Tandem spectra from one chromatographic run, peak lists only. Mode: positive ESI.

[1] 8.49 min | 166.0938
mz,intensity
124.085,100
108.988,10
126.097,9
149.095,7
150.087,3

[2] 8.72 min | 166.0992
mz,intensity
166.096,100
124.087,20
149.073,2
125.089,2

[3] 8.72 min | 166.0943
mz,intensity
166.097,100
124.086,9
125.070,3
126.065,2
148.089,1

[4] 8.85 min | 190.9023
mz,intensity
173.031,100
190.904,74
173.078,57
120.055,49
172.128,43
175.057,34

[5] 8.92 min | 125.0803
mz,intensity
124.086,100
125.086,17
124.039,2
125.052,2
124.119,1

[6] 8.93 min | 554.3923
mz,intensity
554.398,100
313.179,71
411.355,17
263.195,14
262.253,13
119.089,12
551.625,12
314.196,11
552.372,10
185.084,10
138.906,10
412.369,9
280.260,8
305.124,7
552.634,7
515.350,7
219.096,6
384.744,6
552.333,6
387.144,6
416.259,6
397.342,6
316.368,6
157.097,6
372.097,6
519.241,6
551.294,5
167.060,5
315.183,5
235.175,5
521.410,5
534.491,5
393.351,4
263.251,4
552.466,3
247.897,3

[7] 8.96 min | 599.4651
mz,intensity
411.361,100
412.365,38
317.174,14
413.367,6
393.347,4
318.172,2
195.105,2
211.150,2
325.287,2
201.165,1
163.151,1
298.255,1
214.124,1
239.186,1
327.190,1
433.361,1
578.989,1
273.180,1
465.281,1
319.339,1
334.242,1
522.858,1
266.109,1
411.432,1
177.169,1
295.146,1
397.224,1
173.133,1
175.109,1
331.171,1
409.398,1

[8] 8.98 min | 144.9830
mz,intensity
144.981,100
121.968,36
85.041,17
104.047,15
131.960,10
123.966,10

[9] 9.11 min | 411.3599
mz,intensity
411.361,100
135.120,7
190.890,6
409.217,6
187.147,5
115.112,5
393.272,5
409.335,5
143.088,5
380.349,4
307.077,4
352.194,4
258.193,4
169.035,4
368.338,4
409.259,4
325.156,4
293.066,3
165.052,3
175.141,3
409.182,2
175.114,2
362.450,2
395.366,2

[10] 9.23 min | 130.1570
mz,intensity
130.159,100
86.042,8
86.095,5

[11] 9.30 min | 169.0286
mz,intensity
152.007,100
151.012,80
151.981,32

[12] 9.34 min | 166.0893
mz,intensity
124.086,100
125.070,16
107.059,12
81.047,10
148.085,9
151.007,8
126.088,6

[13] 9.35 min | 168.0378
mz,intensity
168.038,100
125.090,71
150.060,56
151.069,46
111.056,39
83.019,35
152.007,33
124.084,30
109.041,22
151.016,16

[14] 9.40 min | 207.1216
mz,intensity
207.124,100
165.112,37
167.093,14
166.101,6
150.065,5
124.088,5
167.134,3

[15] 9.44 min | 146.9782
mz,intensity
123.962,100
146.979,91
130.027,29
133.959,23
119.975,22
105.956,11
103.049,9
121.967,5

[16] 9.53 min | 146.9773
mz,intensity
123.965,100
146.979,56
104.044,23
105.955,15
130.028,7
125.065,6

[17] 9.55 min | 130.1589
mz,intensity
130.160,100
87.052,6

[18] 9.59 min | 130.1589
mz,intensity
130.159,100
129.067,12
130.094,10
130.134,6
130.055,5

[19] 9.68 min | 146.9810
mz,intensity
123.965,100
146.981,77
104.046,55
105.955,12
129.029,8
122.959,4

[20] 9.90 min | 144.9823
mz,intensity
144.980,100
121.966,96
103.953,21
103.052,7
90.932,5
85.035,4

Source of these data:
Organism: Homo sapiens
MS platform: maXis
Preparation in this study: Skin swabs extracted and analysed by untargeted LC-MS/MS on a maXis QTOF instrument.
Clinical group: psoriasis
Material: skin swab
Study: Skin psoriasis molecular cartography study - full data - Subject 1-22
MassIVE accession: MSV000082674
